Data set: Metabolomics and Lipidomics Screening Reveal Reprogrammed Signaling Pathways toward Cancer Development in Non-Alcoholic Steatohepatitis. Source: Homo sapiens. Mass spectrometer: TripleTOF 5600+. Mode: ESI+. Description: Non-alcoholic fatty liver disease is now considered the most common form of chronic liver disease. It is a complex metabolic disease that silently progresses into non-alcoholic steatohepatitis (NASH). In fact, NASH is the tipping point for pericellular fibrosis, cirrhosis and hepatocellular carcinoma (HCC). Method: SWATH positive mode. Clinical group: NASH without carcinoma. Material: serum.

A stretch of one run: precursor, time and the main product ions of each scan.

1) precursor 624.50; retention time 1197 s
mass_to_charge <- c(281.250, 355.072, 601.474, 602.414, 603.414, 605.416, 607.458, 609.455, 610.187, 611.186, 611.357, 612.193, 612.357, 613.192, 613.346, 615.445, 616.442, 617.456, 618.455, 619.487, 620.477, 621.473)
intensity <- c(14, 32, 26, 19, 15, 26, 13, 33, 61, 40, 36, 33, 13, 17, 15, 71, 30, 67, 31, 100, 43, 20)

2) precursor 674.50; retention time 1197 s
mass_to_charge <- c(157.122, 184.075, 429.088, 639.464, 651.443, 653.433, 654.446, 655.395, 656.494, 657.497, 658.506, 659.403, 661.422, 662.411, 663.432, 664.440, 665.435, 666.461, 667.389, 667.475, 670.473, 672.464)
intensity <- c(10, 19, 13, 12, 9, 23, 12, 18, 100, 51, 15, 12, 18, 7, 8, 13, 12, 12, 6, 6, 9, 8)

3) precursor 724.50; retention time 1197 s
mass_to_charge <- c(184.073, 547.324, 702.542, 703.468, 703.568, 704.433, 704.562, 705.590, 707.457, 708.458, 709.355, 709.442, 710.446, 711.444, 713.486, 715.406, 716.517, 717.565, 718.520, 720.504, 721.440, 722.509)
intensity <- c(100, 13, 11, 11, 21, 14, 15, 12, 12, 10, 10, 56, 29, 33, 17, 11, 10, 14, 10, 12, 11, 56)

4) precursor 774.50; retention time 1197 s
mass_to_charge <- c(184.072, 185.075, 737.447, 753.475, 756.553, 758.567, 759.572, 760.580, 761.583, 762.586)
intensity <- c(43, 6, 5, 5, 7, 100, 55, 46, 18, 6)

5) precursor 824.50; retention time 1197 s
mass_to_charge <- c(184.072, 761.442, 800.546, 801.507, 804.555, 805.548, 806.563, 807.566, 808.581, 809.582, 810.591, 811.601, 811.668, 812.611, 813.619, 815.615, 816.574, 817.598, 818.596, 820.524, 821.529, 822.531)
intensity <- c(72, 17, 11, 9, 34, 13, 98, 44, 87, 53, 84, 38, 14, 46, 14, 8, 16, 11, 8, 100, 56, 27)

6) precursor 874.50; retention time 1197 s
mass_to_charge <- c(627.538, 629.537, 796.529, 804.545, 820.514, 850.570, 851.581, 854.488, 855.559, 856.559, 857.549, 858.510, 861.542, 862.503, 864.620, 865.515, 866.613, 867.558, 870.064, 870.531, 871.527, 872.504)
intensity <- c(47, 52, 75, 39, 52, 90, 93, 56, 78, 50, 40, 63, 42, 37, 36, 52, 58, 36, 36, 100, 44, 57)

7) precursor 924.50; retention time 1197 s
mass_to_charge <- c(627.530, 628.538, 629.541, 820.523, 887.576, 889.577, 901.501, 903.755, 906.674, 907.264, 907.513, 908.645, 909.584, 909.690, 911.529, 912.640, 915.085, 917.419, 918.621, 919.549, 922.039, 922.549)
intensity <- c(100, 41, 51, 40, 73, 44, 57, 48, 55, 64, 75, 76, 44, 46, 61, 77, 52, 57, 39, 61, 48, 84)

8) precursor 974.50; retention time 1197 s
mass_to_charge <- c(503.185, 820.525, 822.536, 908.196, 951.580, 952.249, 952.461, 952.661, 953.459, 953.630, 954.578, 956.467, 957.206, 960.592, 963.493, 964.175, 964.517, 965.512, 965.614, 967.466, 968.524, 971.151)
intensity <- c(46, 44, 69, 54, 100, 58, 58, 77, 47, 45, 53, 53, 42, 72, 56, 42, 58, 77, 64, 42, 88, 43)

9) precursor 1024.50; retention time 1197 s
mass_to_charge <- c(503.326, 541.289, 545.330, 546.342, 563.224, 563.339, 796.520, 842.258, 976.170, 1008.035, 1008.588, 1010.628, 1010.730, 1011.511, 1012.652, 1015.644, 1017.631, 1018.563, 1020.617, 1022.271, 1022.587, 1022.750)
intensity <- c(57, 54, 65, 57, 60, 63, 85, 53, 50, 55, 66, 73, 74, 55, 59, 70, 100, 51, 51, 52, 66, 74)

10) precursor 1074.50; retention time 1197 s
mass_to_charge <- c(563.303, 796.534, 1051.075, 1051.482, 1051.601, 1052.454, 1052.576, 1052.848, 1053.499, 1054.727, 1055.564, 1055.715, 1056.664, 1056.838, 1058.695, 1059.701, 1064.647, 1066.700, 1067.671, 1068.609, 1068.813, 1071.580)
intensity <- c(25, 37, 32, 44, 32, 28, 34, 36, 36, 36, 32, 28, 70, 36, 28, 58, 36, 44, 32, 100, 36, 28)

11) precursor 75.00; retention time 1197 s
mass_to_charge <- c(51.023, 53.004, 59.050, 60.051, 60.081, 61.033, 69.044)
intensity <- c(5, 18, 100, 7, 4, 15, 12)

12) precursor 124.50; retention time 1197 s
mass_to_charge <- c(55.054, 58.066, 59.050, 59.071, 65.039, 70.067, 72.082, 73.066, 77.040, 91.055, 93.034, 93.058, 106.069, 109.076, 114.092, 116.068, 117.059, 118.088, 119.086, 120.083, 121.029, 122.099)
intensity <- c(10, 32, 61, 26, 36, 12, 17, 12, 20, 22, 13, 9, 10, 10, 10, 14, 14, 100, 11, 12, 38, 12)

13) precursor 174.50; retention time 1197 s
mass_to_charge <- c(69.069, 73.065, 89.058, 91.054, 102.090, 117.064, 129.064, 133.069, 135.046, 135.103, 143.083, 145.071, 149.024, 150.026, 157.085, 158.097, 158.154, 159.157, 162.114, 163.042, 163.124, 170.097)
intensity <- c(11, 21, 11, 12, 19, 12, 15, 12, 13, 21, 12, 10, 64, 13, 13, 13, 100, 13, 16, 16, 13, 15)

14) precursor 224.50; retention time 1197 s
mass_to_charge <- c(55.054, 57.070, 91.055, 95.087, 107.085, 117.069, 119.088, 145.103, 149.024, 155.071, 158.031, 159.067, 163.148, 177.057, 203.144, 204.148, 205.160, 206.164, 207.174, 217.116, 219.176, 220.185)
intensity <- c(12, 14, 15, 13, 15, 12, 17, 17, 100, 12, 23, 26, 13, 18, 13, 14, 89, 13, 14, 17, 24, 32)

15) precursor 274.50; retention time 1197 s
mass_to_charge <- c(149.022, 150.025, 205.086, 256.297)
intensity <- c(100, 9, 6, 6)

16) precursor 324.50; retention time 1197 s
mass_to_charge <- c(91.057, 111.117, 147.081, 169.087, 183.101, 199.171, 211.205, 245.090, 281.248, 282.252, 285.241, 286.249, 299.262, 300.356, 301.143, 303.255, 304.301, 305.300, 307.241, 310.311, 317.115, 321.242)
intensity <- c(14, 18, 38, 21, 23, 15, 43, 16, 45, 15, 100, 22, 16, 32, 38, 44, 44, 16, 30, 20, 30, 23)

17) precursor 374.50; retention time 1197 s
mass_to_charge <- c(106.086, 133.096, 149.024, 163.076, 199.078, 227.128, 331.265, 333.280, 335.275, 343.257, 347.261, 349.275, 350.304, 353.263, 355.239, 358.371, 363.303, 368.318, 369.323, 370.322, 371.294, 372.312)
intensity <- c(27, 19, 68, 24, 17, 38, 39, 19, 19, 22, 15, 16, 30, 16, 26, 18, 18, 100, 29, 23, 33, 25)

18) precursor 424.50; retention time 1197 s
mass_to_charge <- c(133.095, 185.121, 271.151, 347.314, 369.312, 371.298, 372.297, 387.332, 389.338, 390.352, 397.294, 401.313, 403.325, 405.337, 406.273, 407.336, 408.278, 409.281, 411.324, 413.342, 414.325, 419.312)
intensity <- c(23, 32, 38, 51, 21, 60, 24, 37, 100, 26, 37, 38, 25, 36, 58, 28, 23, 24, 26, 38, 32, 28)

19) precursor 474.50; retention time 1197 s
mass_to_charge <- c(223.168, 315.181, 341.018, 387.326, 403.333, 409.313, 411.323, 413.336, 427.319, 429.087, 429.333, 431.349, 441.317, 445.331, 446.336, 447.346, 449.359, 459.318, 461.316, 463.336, 465.355, 467.366)
intensity <- c(35, 30, 30, 26, 27, 28, 34, 31, 48, 35, 54, 39, 42, 82, 27, 61, 34, 34, 29, 100, 57, 28)

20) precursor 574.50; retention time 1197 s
mass_to_charge <- c(184.073, 279.234, 281.249, 550.388, 551.392, 552.395, 555.351, 557.372, 559.388, 559.473, 560.473, 561.310, 561.489, 562.330, 562.486, 565.380, 567.339, 568.334, 569.338, 569.436, 571.336, 572.357)
intensity <- c(24, 53, 17, 72, 82, 19, 22, 21, 20, 100, 48, 19, 62, 48, 23, 36, 63, 30, 21, 18, 28, 21)

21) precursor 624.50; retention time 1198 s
mass_to_charge <- c(221.086, 281.250, 339.251, 355.071, 356.067, 587.441, 601.430, 605.411, 607.442, 609.445, 610.182, 611.182, 611.347, 612.180, 614.431, 615.441, 616.438, 617.453, 618.452, 619.485, 620.481, 621.489)
intensity <- c(11, 13, 12, 34, 15, 14, 27, 30, 11, 27, 43, 27, 27, 24, 11, 55, 32, 53, 32, 100, 46, 18)

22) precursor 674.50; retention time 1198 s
mass_to_charge <- c(157.124, 184.074, 341.018, 429.086, 503.304, 639.466, 651.417, 653.435, 654.440, 655.391, 656.495, 657.487, 658.490, 659.386, 659.460, 661.429, 663.427, 665.427, 666.460, 667.466, 670.478, 671.465)
intensity <- c(9, 20, 9, 9, 8, 8, 17, 28, 13, 21, 100, 53, 24, 12, 9, 18, 18, 23, 30, 13, 8, 8)

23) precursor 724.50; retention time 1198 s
mass_to_charge <- c(184.072, 185.076, 547.331, 701.553, 702.391, 702.523, 703.560, 705.571, 706.439, 706.526, 709.447, 710.440, 711.475, 712.462, 713.478, 715.391, 715.477, 716.516, 718.556, 719.546, 721.472, 722.513)
intensity <- c(100, 12, 16, 17, 13, 16, 21, 10, 11, 10, 57, 14, 26, 12, 15, 11, 15, 16, 23, 16, 13, 50)

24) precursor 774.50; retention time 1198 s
mass_to_charge <- c(184.072, 185.074, 737.448, 753.467, 756.552, 758.567, 759.573, 760.580, 761.586, 762.585)
intensity <- c(41, 5, 5, 5, 8, 100, 53, 41, 18, 7)

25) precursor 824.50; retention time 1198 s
mass_to_charge <- c(184.072, 761.450, 762.458, 800.554, 801.538, 804.553, 805.548, 806.569, 807.569, 808.585, 809.588, 810.599, 811.608, 812.514, 812.617, 813.621, 816.579, 818.617, 819.510, 820.526, 821.532, 822.532)
intensity <- c(61, 19, 7, 10, 7, 46, 22, 70, 44, 79, 49, 62, 39, 7, 30, 11, 12, 6, 6, 100, 59, 37)

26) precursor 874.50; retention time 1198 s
mass_to_charge <- c(577.520, 603.533, 627.533, 660.436, 796.535, 820.536, 850.575, 850.784, 851.566, 852.783, 853.481, 854.522, 855.542, 856.529, 856.584, 858.488, 858.571, 859.520, 861.463, 867.520, 868.540, 870.576)
intensity <- c(82, 42, 35, 35, 44, 42, 47, 100, 41, 43, 56, 85, 71, 52, 38, 59, 53, 40, 47, 67, 35, 39)

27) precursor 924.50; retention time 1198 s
mass_to_charge <- c(627.530, 676.398, 796.515, 820.537, 901.445, 902.537, 903.546, 905.482, 906.247, 906.671, 907.282, 908.527, 908.658, 909.529, 911.541, 912.613, 916.491, 917.449, 920.577, 922.003, 922.546, 922.647)
intensity <- c(67, 41, 48, 45, 43, 36, 39, 48, 48, 62, 54, 38, 100, 67, 44, 40, 47, 51, 35, 35, 40, 53)

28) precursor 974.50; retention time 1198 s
mass_to_charge <- c(503.307, 504.187, 798.543, 820.527, 821.525, 824.561, 953.514, 953.692, 954.652, 957.637, 958.559, 958.620, 959.628, 961.460, 963.649, 965.494, 966.131, 966.714, 967.542, 968.209, 971.208, 972.685)
intensity <- c(45, 56, 62, 61, 45, 45, 45, 54, 68, 74, 68, 54, 73, 100, 45, 46, 45, 51, 68, 51, 68, 92)

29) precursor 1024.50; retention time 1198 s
mass_to_charge <- c(521.326, 545.312, 547.232, 555.320, 562.307, 983.543, 1002.139, 1002.636, 1003.564, 1006.395, 1010.683, 1011.715, 1012.562, 1014.562, 1015.564, 1016.618, 1017.609, 1019.645, 1020.555, 1022.409, 1022.559, 1022.656)
intensity <- c(54, 39, 46, 56, 60, 48, 43, 75, 64, 48, 78, 70, 40, 91, 70, 59, 100, 54, 70, 49, 43, 52)

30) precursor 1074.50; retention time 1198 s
mass_to_charge <- c(548.350, 598.492, 796.528, 1051.508, 1051.666, 1053.563, 1053.652, 1054.549, 1056.880, 1057.513, 1057.565, 1058.776, 1060.730, 1061.633, 1062.457, 1062.619, 1063.625, 1066.768, 1067.629, 1070.626, 1071.539, 1072.279)
intensity <- c(32, 35, 97, 81, 44, 35, 41, 58, 35, 47, 47, 52, 47, 35, 70, 35, 100, 35, 82, 35, 88, 35)
